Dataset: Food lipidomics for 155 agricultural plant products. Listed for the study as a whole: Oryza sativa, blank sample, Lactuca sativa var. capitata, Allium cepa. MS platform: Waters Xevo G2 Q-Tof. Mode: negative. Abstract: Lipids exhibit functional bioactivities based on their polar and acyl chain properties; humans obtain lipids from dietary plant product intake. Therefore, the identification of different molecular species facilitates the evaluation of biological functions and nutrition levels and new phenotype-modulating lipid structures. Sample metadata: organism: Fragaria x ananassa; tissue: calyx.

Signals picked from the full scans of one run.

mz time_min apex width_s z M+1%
917.788 8.59 1.3e2 3 - -
127.049 8.59 1.2e2 4 - -
817.678 8.60 5.2e2 4 - -
109.041 8.60 5.2e2 3 - -
256.872 8.60 1.5e2 3 - -
950.825 8.60 3.7e2 2 - -
219.842 8.61 3.1e2 2 - -
1032.896 8.61 1.5e2 2 - -
817.667 8.61 4.6e2 2 - -
195.811 8.62 5.6e2 3 - -
221.844 8.62 3.8e2 3 - -
106.040 8.62 3.8e2 3 - -
142.883 8.62 3.8e2 2 - -
109.044 8.62 4.7e2 1 - -
322.720 8.62 1.6e2 2 - -
101.932 8.62 1.5e2 3 - -
691.436 8.62 3.5e2 2 - -
150.068 8.62 2.3e2 2 - -
144.881 8.63 3.8e2 4 - -
137.037 8.63 1.7e2 2 - -
133.010 8.63 1.6e2 4 - -
971.792 8.64 6.8e2 1 - -
136.050 8.64 1.8e2 2 - -
671.461 8.64 5.1e2 2 - -
669.449 8.64 4.0e2 8 - -
123.055 8.64 3.2e2 2 - -
1021.851 8.64 2.3e2 2 - -
1002.773 8.64 2.1e2 2 - -
1035.784 8.64 3.0e2 2 - -
997.785 8.64 1.2e2 2 - -
1018.821 8.65 4.1e2 2 - -
146.963 8.65 2.0e2 1 - -
187.941 8.65 1.3e2 3 - -
158.981 8.66 5.3e2 2 - -
195.814 8.66 4.3e2 1 - -
696.461 8.66 1.4e2 1 - -
130.040 8.66 1.4e2 2 - -
700.486 8.66 1.2e2 2 - -
1032.852 8.66 1.2e2 1 - -
197.806 8.67 3.8e2 1 - -
199.808 8.67 4.8e2 2 - -
124.053 8.67 3.1e2 2 - -
1038.825 8.67 2.8e2 2 - -
1019.811 8.67 2.0e2 3 - -
159.974 8.68 1.6e2 2 - -
195.811 8.68 3.2e2 2 - -
695.466 8.68 2.7e2 4 - -
972.802 8.68 2.4e2 4 - -
257.824 8.69 1.8e2 2 - -
1049.827 8.69 1.1e2 2 - -
697.482 8.69 5.7e2 2 - -
146.970 8.69 2.2e2 3 - -
430.632 8.69 1.2e2 2 - -
107.023 8.69 1.9e2 2 - -
158.973 8.70 6.6e2 2 - -
1062.822 8.70 3.9e2 3 - -
1036.818 8.70 3.4e2 4 - -
669.445 8.70 3.1e2 1 - -
671.470 8.70 2.1e2 2 - -
978.816 8.70 1.2e2 2 - -
197.810 8.70 2.8e2 3 - -
1033.824 8.70 2.0e2 2 - -
996.799 8.70 1.7e2 3 - -
199.805 8.70 1.5e2 2 - -
195.810 8.71 2.9e2 3 - -
136.051 8.71 1.7e2 3 - -
144.882 8.71 4.4e2 2 - -
1035.805 8.71 4.1e2 4 - -
671.457 8.72 2.9e2 4 - -
937.529 8.72 1.7e2 1 - -
122.037 8.72 1.2e2 3 - -
1000.821 8.72 6.1e2 2 - -
1031.825 8.73 4.7e2 3 - -
1018.829 8.73 4.0e2 1 - -
1038.807 8.73 1.2e2 1 - -
1064.835 8.73 1.9e2 3 - -
697.468 8.73 1.8e2 3 - -
948.781 8.74 4.2e2 2 - -
692.425 8.74 2.5e2 2 - -
156.894 8.74 1.4e2 2 - -
138.021 8.74 1.3e2 2 - -
989.854 8.74 2.1e2 1 - -
322.715 8.75 4.0e2 2 - -
320.720 8.75 3.7e2 1 - -
950.824 8.75 3.5e2 2 - -
994.799 8.75 2.4e2 3 - -
432.632 8.75 2.1e2 2 - -
134.038 8.75 1.8e2 2 - -
121.040 8.75 1.5e2 2 - -
219.845 8.76 4.9e2 7 - -
1047.850 8.76 2.1e2 3 - -
109.041 8.76 6.7e2 2 - -
977.825 8.76 2.8e2 2 - -
967.781 8.76 1.4e2 3 - -
101.935 8.76 1.2e2 3 - -
485.289 8.77 1.3e2 2 - -
134.896 8.77 1.1e2 3 - -
669.443 8.77 3.6e2 4 - -
146.972 8.77 2.4e2 1 - -
217.850 8.77 1.3e2 3 - -
975.807 8.77 3.7e2 3 - -
142.882 8.77 3.6e2 3 - -
503.404 8.77 2.1e2 2 - -
255.820 8.77 1.3e2 3 - -
697.485 8.77 1.3e2 3 - -
226.900 8.77 1.3e2 3 - -
320.713 8.78 3.4e2 2 - -
199.804 8.78 2.5e2 2 - -
951.832 8.78 2.2e2 2 - -
933.818 8.78 3.5e2 2 - -
243.901 8.78 3.5e2 2 - -
811.750 8.78 3.3e2 4 - -
1031.807 8.78 2.5e2 3 - -
221.847 8.79 3.1e2 2 - -
945.779 8.79 2.0e2 2 - -
812.737 8.79 1.8e2 2 - -
146.967 8.80 2.5e2 2 - -
189.859 8.80 1.3e2 3 - -
119.023 8.80 1.1e2 2 - -
978.825 8.80 3.5e2 2 - -
137.035 8.80 3.2e2 2 - -
669.455 8.81 4.0e2 10 - -
144.881 8.82 4.4e2 2 - -
195.810 8.82 4.4e2 5 - -
219.850 8.82 3.5e2 1 - -
138.022 8.82 2.8e2 3 - -
967.790 8.82 1.7e2 2 - -
1073.883 8.82 5.1e2 2 - -
951.822 8.82 3.7e2 2 - -
969.764 8.82 1.2e2 2 - -
975.813 8.83 3.2e2 2 - -
162.891 8.83 1.3e2 2 - -
181.939 8.83 1.1e2 2 - -
995.845 8.83 3.2e2 3 - -
139.052 8.84 1.9e2 2 - -
133.012 8.85 2.0e2 2 - -
160.840 8.85 1.0e2 3 - -
131.039 8.86 3.7e2 2 - -
111.010 8.86 1.0e2 2 - -
146.965 8.86 5.0e2 3 - -
1074.875 8.86 1.6e2 3 - -
324.714 8.86 2.1e2 2 - -
101.933 8.86 1.6e2 3 - -
987.815 8.86 1.2e2 5 - -
221.846 8.87 4.2e2 4 - -
693.454 8.87 2.3e2 3 - -
986.776 8.87 1.7e2 2 - -
134.037 8.88 1.9e2 2 - -
995.824 8.88 1.7e2 3 - -
136.052 8.89 3.4e2 3 - -
839.781 8.89 2.8e2 1 - -
182.838 8.89 1.0e2 2 - -
1049.860 8.89 2.8e2 2 - -
299.204 8.90 6.8e2 4 - -
204.937 8.90 1.3e2 2 - -
1018.795 8.90 1.3e2 2 - -
837.779 8.91 5.9e2 3 - -
159.979 8.91 2.5e2 3 - -
221.840 8.91 3.2e2 1 - -
257.821 8.91 2.1e2 2 - -
144.882 8.91 5.0e2 5 - -
695.457 8.91 3.3e2 2 - -
1075.850 8.91 2.7e2 4 - -
694.453 8.91 1.9e2 2 - -
985.796 8.91 1.7e2 4 - -
1160.804 8.91 1.5e2 3 - -
838.770 8.92 5.7e2 3 - -
1035.813 8.92 6.0e2 4 - -
255.818 8.92 2.1e2 2 - -
945.768 8.92 2.0e2 7 - -
697.480 8.93 4.0e2 3 - -
324.718 8.93 3.6e2 3 - -
1038.812 8.93 1.4e2 4 - -
1036.822 8.94 5.1e2 2 - -
197.811 8.94 3.3e2 2 - -
669.446 8.94 3.3e2 2 - -
839.775 8.94 3.2e2 2 - -
319.226 8.94 2.5e2 2 - -
195.814 8.94 3.5e2 4 - -
671.468 8.94 3.3e2 2 - -
134.040 8.94 1.9e2 2 - -
127.052 8.94 1.6e2 3 - -
931.809 8.95 3.6e2 4 1 91
112.999 8.95 2.0e2 3 - -
978.853 8.95 1.6e2 2 - -
106.043 8.95 4.2e2 2 - -
696.475 8.95 1.3e2 3 - -
1017.812 8.96 1.6e2 4 - -
255.822 8.96 1.1e2 2 - -
1036.809 8.96 6.9e2 2 - -
197.806 8.96 4.2e2 2 - -
691.428 8.96 2.6e2 6 - -
838.797 8.96 2.6e2 2 - -
162.841 8.96 1.4e2 3 - -
148.051 8.97 1.9e2 3 - -
142.884 8.97 3.3e2 3 - -
694.454 8.97 1.5e2 3 - -
1037.805 8.98 6.3e2 2 - -
692.450 8.98 2.1e2 2 - -
1038.826 8.98 1.7e2 2 - -
979.854 8.98 1.8e2 2 - -
150.066 8.99 1.4e2 1 - -
320.721 8.99 3.8e2 2 - -
144.926 8.99 2.6e2 1 - -
139.012 8.99 2.0e2 2 - -
977.839 9.00 4.5e2 4 - -
144.881 9.00 4.5e2 1 - -
197.809 9.00 2.7e2 2 - -
947.782 9.00 1.5e2 2 - -
699.487 9.01 2.8e2 2 - -
671.455 9.01 2.8e2 3 - -
698.474 9.01 2.7e2 2 - -
695.462 9.01 1.8e2 2 - -
320.712 9.01 1.7e2 2 - -
978.865 9.02 3.9e2 2 - -
107.026 9.02 1.9e2 3 - -
136.050 9.02 1.7e2 3 - -
124.052 9.02 1.2e2 3 - -
836.830 9.02 3.8e2 2 - -
1035.819 9.02 2.1e2 2 - -
950.802 9.02 1.6e2 2 - -
113.001 9.02 1.2e2 2 - -
697.484 9.03 3.2e2 2 - -
195.812 9.03 2.8e2 5 - -
667.443 9.03 2.0e2 2 - -
949.819 9.03 1.9e2 3 - -
219.846 9.04 5.5e2 2 - -
879.775 9.04 2.2e2 4 - -
144.880 9.04 4.0e2 2 - -
322.722 9.04 2.3e2 2 - -
669.444 9.04 6.6e2 6 - -
146.960 9.04 3.3e2 2 - -
255.823 9.04 1.8e2 2 - -
148.051 9.04 1.3e2 3 - -
299.202 9.05 6.3e2 3 - -
221.843 9.05 2.1e2 3 - -
1005.819 9.05 1.9e2 2 - -
139.003 9.05 1.1e2 2 - -
320.714 9.06 3.0e2 3 - -
691.443 9.06 2.4e2 2 - -
162.838 9.06 1.3e2 3 - -
1046.860 9.07 2.4e2 3 - -
1045.830 9.07 2.7e2 2 - -
471.387 9.07 1.4e2 3 - -
430.628 9.08 1.4e2 3 - -
134.035 9.08 1.1e2 3 - -
671.450 9.08 3.4e2 3 - -
1028.864 9.08 1.1e2 2 - -
197.808 9.09 3.2e2 4 - -
142.882 9.09 2.8e2 3 - -
138.017 9.09 1.2e2 4 - -
977.843 9.09 1.0e2 4 - -
221.846 9.09 3.6e2 1 - -
136.054 9.09 1.6e2 2 - -
754.419 9.09 1.2e2 3 - -
837.841 9.10 1.6e2 3 - -
1024.830 9.10 1.2e2 2 - -
699.497 9.10 1.2e2 5 - -
322.713 9.10 3.9e2 3 - -
691.429 9.10 1.9e2 3 - -
195.813 9.11 2.7e2 3 - -
671.467 9.11 2.5e2 1 - -
139.007 9.11 1.3e2 3 - -
144.882 9.11 5.5e2 4 - -
838.830 9.11 1.2e2 2 - -
299.201 9.12 5.7e2 2 - -
106.040 9.12 1.9e2 2 - -
162.843 9.12 1.3e2 3 - -
146.966 9.12 5.4e2 4 - -
219.848 9.12 3.3e2 4 - -
697.481 9.13 3.3e2 2 - -
187.941 9.13 2.0e2 2 - -
121.038 9.13 1.3e2 2 - -
669.458 9.13 3.8e2 2 - -
159.978 9.13 3.1e2 1 - -
300.206 9.14 2.8e2 2 - -
1075.870 9.14 1.6e2 4 - -
107.023 9.14 1.5e2 3 - -
670.448 9.14 1.9e2 2 - -
136.047 9.14 1.1e2 2 - -
162.840 9.14 1.1e2 3 - -
133.014 9.15 2.4e2 2 - -
1027.868 9.15 1.9e2 3 - -
159.891 9.15 1.2e2 2 - -
121.044 9.16 2.6e2 1 - -
146.965 9.16 3.5e2 4 - -
197.808 9.17 3.5e2 4 - -
127.056 9.17 1.9e2 2 - -
1074.873 9.17 2.8e2 3 - -
324.711 9.17 1.8e2 2 - -
1006.807 9.18 1.7e2 2 - -
669.448 9.18 2.8e2 4 - -
671.467 9.18 2.7e2 10 - -
162.893 9.18 1.7e2 2 - -
300.203 9.18 1.7e2 4 - -
961.851 9.19 2.6e2 3 - -
986.839 9.19 2.1e2 2 - -
219.842 9.20 3.3e2 2 - -
123.058 9.20 1.9e2 3 - -
187.941 9.20 1.6e2 1 - -
960.834 9.20 4.3e2 5 - -
197.809 9.21 4.1e2 4 - -
322.715 9.21 5.6e2 3 - -
670.454 9.21 2.9e2 2 - -
106.040 9.21 2.9e2 3 - -
137.034 9.21 1.2e2 3 - -
1005.856 9.21 2.9e2 4 - -
286.750 9.21 2.2e2 2 - -
130.039 9.21 2.2e2 3 - -
319.226 9.21 2.2e2 4 - -
315.194 9.21 1.1e2 4 - -
697.479 9.22 2.6e2 5 - -
221.842 9.22 2.4e2 5 - -
121.042 9.22 1.6e2 2 - -
699.493 9.22 1.3e2 1 - -
257.819 9.22 1.2e2 2 - -
693.449 9.23 6.7e2 2 - -
195.811 9.23 4.4e2 7 - -
142.879 9.23 2.3e2 3 - -
136.050 9.24 2.0e2 3 - -
124.052 9.24 1.6e2 2 - -
120.054 9.24 1.8e2 2 - -
322.711 9.25 2.8e2 2 - -
257.823 9.25 1.4e2 2 - -
1006.868 9.26 2.4e2 1 - -
134.033 9.26 4.0e2 2 - -
669.459 9.26 2.4e2 2 - -
696.463 9.26 1.1e2 2 - -
320.717 9.27 4.8e2 2 - -
197.805 9.27 3.7e2 7 - -
142.883 9.27 3.6e2 4 - -
101.930 9.27 1.1e2 2 - -
839.793 9.27 4.0e2 3 - -
322.717 9.27 1.6e2 2 - -
106.039 9.28 3.2e2 2 - -
840.782 9.28 2.1e2 6 - -
127.053 9.28 1.4e2 4 - -
146.965 9.28 3.8e2 2 - -
144.883 9.28 3.1e2 3 - -
866.780 9.28 1.6e2 2 - -
199.806 9.29 2.2e2 3 - -
694.466 9.29 2.1e2 3 - -
978.863 9.30 3.4e2 2 - -
960.830 9.30 3.0e2 3 - -
866.806 9.30 2.9e2 4 - -
935.835 9.30 1.1e2 3 - -
976.819 9.31 6.2e2 7 - -
949.823 9.31 2.3e2 2 - -
107.022 9.31 2.3e2 1 - -
430.623 9.31 1.3e2 3 - -
119.947 9.31 1.3e2 1 - -
1024.861 9.32 2.1e2 1 - -
669.450 9.32 4.7e2 4 - -
1102.907 9.32 2.3e2 1 - -
671.472 9.33 2.8e2 2 - -
950.820 9.33 1.7e2 3 - -
698.481 9.33 1.5e2 2 - -
221.844 9.34 4.7e2 2 - -
979.866 9.34 2.0e2 6 - -
1064.874 9.34 1.7e2 1 - -
1230.055 9.34 1.1e2 1 - -
559.474 9.34 4.0e2 1 - -
671.459 9.34 3.6e2 3 - -
169.877 9.34 1.6e2 2 - -
951.820 9.34 1.5e2 3 - -
694.442 9.35 6.8e2 1 - -
144.886 9.35 1.7e2 2 - -
1017.825 9.35 1.4e2 5 - -
866.819 9.36 3.0e2 2 - -
144.923 9.36 2.2e2 4 - -
691.438 9.36 4.8e2 6 - -
146.964 9.36 1.8e2 2 - -
320.719 9.36 6.1e2 1 - -
1063.851 9.36 6.0e2 2 - -
300.200 9.36 3.0e2 4 - -
322.712 9.37 3.5e2 5 - -
1090.870 9.37 2.6e2 2 - -
977.853 9.37 5.2e2 3 - -
693.446 9.37 4.2e2 4 1 31
133.010 9.37 3.5e2 4 - -
107.023 9.37 1.1e2 3 - -
1006.879 9.38 3.5e2 2 - -
937.533 9.38 2.9e2 2 - -
157.931 9.38 1.4e2 8 - -
109.041 9.38 6.2e2 4 - -
197.808 9.38 4.5e2 4 - -
1001.815 9.38 2.0e2 1 - -
344.183 9.38 1.7e2 2 - -
195.810 9.39 4.6e2 4 - -
199.805 9.39 2.1e2 2 - -
162.835 9.39 2.5e2 1 - -
182.836 9.39 1.6e2 2 - -
146.962 9.40 2.1e2 2 - -
865.803 9.40 1.6e2 3 - -
204.936 9.40 1.1e2 2 - -
221.843 9.40 5.2e2 1 - -
320.713 9.40 3.8e2 2 - -
109.044 9.40 3.6e2 2 - -
160.845 9.41 1.1e2 2 - -
1005.880 9.41 5.5e2 2 - -
